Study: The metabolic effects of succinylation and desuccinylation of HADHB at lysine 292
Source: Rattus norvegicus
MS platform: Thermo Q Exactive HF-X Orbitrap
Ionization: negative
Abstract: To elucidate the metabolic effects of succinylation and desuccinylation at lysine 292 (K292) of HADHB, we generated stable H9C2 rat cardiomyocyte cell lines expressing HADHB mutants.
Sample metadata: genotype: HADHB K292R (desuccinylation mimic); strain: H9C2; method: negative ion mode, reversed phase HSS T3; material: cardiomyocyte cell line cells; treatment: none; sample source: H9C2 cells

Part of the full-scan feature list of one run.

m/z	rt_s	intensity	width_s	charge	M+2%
389.289	459	2.6e7	12	1	4
106.040	459	2.1e7	3	-	-
311.258	460	1.2e7	4	1	-
313.276	461	7.5e6	5	1	-
325.273	463	9.1e6	5	1	-
299.026	463	8.5e6	7	-	-
267.233	464	8.8e6	8	-	-
328.231	464	7.6e6	19	-	-
89.023	465	1.1e7	7	-	-
351.186	467	5.7e7	4	1	13
239.059	468	5.3e7	4	1	11
223.027	468	3.2e7	4	1	9
165.040	468	3.0e7	6	-	-
313.079	468	2.0e7	4	-	-
89.023	470	8.9e6	5	1	71
311.295	472	2.2e7	5	1	3
106.040	473	9.6e7	2	1	-
83.024	473	7.6e6	3	-	-
145.050	473	6.6e6	3	-	-
365.245	474	3.2e7	4	1	33
585.510	475	2.1e7	4	1	10
390.268	475	9.3e6	11	1	5
255.232	476	7.7e8	5	1	2
511.475	476	2.4e7	4	1	7
299.258	476	1.8e7	5	1	-
339.289	476	8.9e6	4	1	-
106.040	478	6.1e7	3	-	-
281.249	480	3.2e8	5	1	2
89.023	481	7.0e6	5	-	-
351.185	482	7.3e6	5	1	10
239.059	483	1.6e7	12	1	-
165.040	483	1.6e7	10	-	-
393.277	486	1.9e7	5	1	35
417.322	486	1.4e7	5	1	4
106.040	489	2.6e8	8	1	-
145.051	489	2.1e7	5	1	-
83.024	489	1.4e7	9	1	-
131.035	489	1.4e7	9	-	-
130.040	489	9.7e6	4	1	-
133.051	489	9.0e6	3	-	-
157.051	489	8.5e6	3	-	-
132.055	489	6.4e6	4	-	-
118.040	489	6.4e6	5	-	-
92.024	489	6.4e6	5	-	-
107.035	489	2.1e7	10	-	-
119.034	490	7.2e6	4	-	-
720.495	494	6.3e6	17	1	-
722.513	495	1.9e7	17	1	12
746.508	495	1.5e7	17	1	-
393.277	496	3.1e7	6	1	33
342.246	496	1.9e7	11	1	-
748.527	496	1.8e7	18	1	14
269.249	497	3.1e7	5	1	2
351.289	497	6.3e6	4	1	-
107.035	508	2.0e7	6	-	-
145.051	508	1.5e7	6	1	-
83.024	508	1.4e7	3	1	-
131.035	508	1.3e7	6	-	-
107.043	508	8.8e6	6	-	-
119.034	508	7.2e6	3	-	-
313.079	509	2.5e7	5	-	-
165.040	509	2.0e7	5	-	-
239.059	509	1.2e7	12	1	10
91.021	509	7.3e6	5	-	-
314.077	509	6.8e6	5	-	-
489.277	510	6.5e6	24	1	-
570.467	510	6.4e6	7	1	36
89.023	512	6.9e6	11	-	-
269.249	513	3.9e7	5	1	2
417.321	513	1.9e7	6	1	4
106.040	514	2.3e8	5	1	-
145.051	514	1.7e7	5	1	-
131.035	514	1.5e7	5	-	-
130.040	514	9.1e6	5	1	-
157.051	514	7.5e6	5	-	-
133.051	514	6.8e6	5	-	-
89.023	517	7.6e6	5	1	23
106.040	520	1.8e8	3	1	-
107.035	520	2.8e7	3	-	-
145.051	520	2.3e7	3	1	-
131.035	520	1.9e7	2	-	-
83.024	520	1.0e7	3	-	-
157.051	520	8.0e6	3	-	-
133.051	520	7.6e6	4	-	-
130.040	520	7.2e6	4	-	-
186.077	520	6.7e6	3	-	-
172.062	520	6.3e6	3	-	-
90.009	520	6.3e6	2	-	-
283.265	521	6.6e8	8	1	2
567.533	521	2.7e7	5	1	10
319.240	521	1.1e7	4	1	35
134.893	523	1.1e7	21	-	-
574.497	524	8.8e6	5	1	37
309.279	524	2.8e7	3	1	-
239.059	524	1.5e7	3	1	-
485.281	524	1.1e7	11	-	-
141.016	525	5.8e8	2	1	-
599.316	525	8.8e7	3	1	-
365.266	525	3.4e7	3	-	-
248.080	525	2.5e7	2	2	-
619.286	525	2.5e7	3	-	-
722.513	525	2.1e7	4	1	9
748.525	525	1.9e7	4	1	14
273.127	525	1.8e7	3	2	-
156.990	525	1.7e7	2	-	-
746.508	525	1.7e7	5	1	-
885.550	525	1.5e7	3	-	-
134.047	525	1.3e7	3	-	-
621.300	525	1.3e7	2	-	-
857.519	525	1.2e7	3	-	-
464.313	525	1.2e7	4	-	-
509.290	525	9.2e6	3	1	11
116.971	525	9.0e6	2	-	-
697.359	525	7.7e6	2	-	-
883.531	525	7.0e6	3	1	-
720.495	525	6.5e6	5	1	-
217.002	526	4.2e7	4	1	-
480.310	526	2.3e7	5	-	-
314.979	526	1.3e7	4	-	-
201.024	526	9.6e6	3	1	-
316.978	526	8.1e6	3	-	-
299.005	526	7.4e6	2	-	-
457.226	526	6.7e6	4	-	-
459.227	526	6.4e6	3	-	-
232.975	527	1.0e8	6	1	67
761.578	527	2.7e7	7	1	27
236.970	527	2.5e7	3	1	14
235.972	527	1.5e7	4	-	-
231.978	527	1.3e7	3	-	-
325.185	527	1.1e7	4	1	-
408.938	527	1.0e7	3	-	-
410.934	527	8.7e6	2	1	67
339.198	527	7.5e6	5	1	-
311.167	527	7.3e6	4	1	-
230.979	527	6.9e6	6	-	-
291.988	527	6.9e6	4	1	-
208.930	527	2.3e7	9	1	38
128.034	527	1.8e7	22	1	-
184.885	528	9.2e6	10	1	64
114.055	528	6.8e6	31	1	-
78.958	532	1.0e7	5	-	-
87.008	532	8.2e6	8	-	-
160.841	533	8.8e6	8	-	-
162.838	533	8.6e6	20	1	34
158.938	536	8.2e6	7	1	-
201.956	536	7.9e6	7	1	-
116.928	537	1.9e8	22	-	-
89.023	537	2.5e7	12	-	-
117.928	537	2.3e7	22	1	-
118.926	537	6.3e6	21	-	-
114.933	538	1.1e7	21	-	-
547.958	539	8.9e6	26	1	7
181.009	540	6.4e6	40	1	-
89.023	541	2.7e7	4	-	-
87.008	542	1.0e7	10	-	-
78.958	543	1.7e7	12	-	-
87.008	551	1.1e7	9	-	-
89.023	556	3.6e7	15	-	-
87.008	559	1.2e7	8	-	-
89.023	562	3.8e7	10	-	-
83.024	565	9.3e6	4	-	-
87.008	568	1.2e7	9	-	-
89.023	573	4.0e7	13	-	-
83.024	578	6.6e6	9	-	-
83.024	580	7.3e6	7	-	-
87.008	585	1.2e7	12	-	-
89.023	588	4.0e7	6	-	-
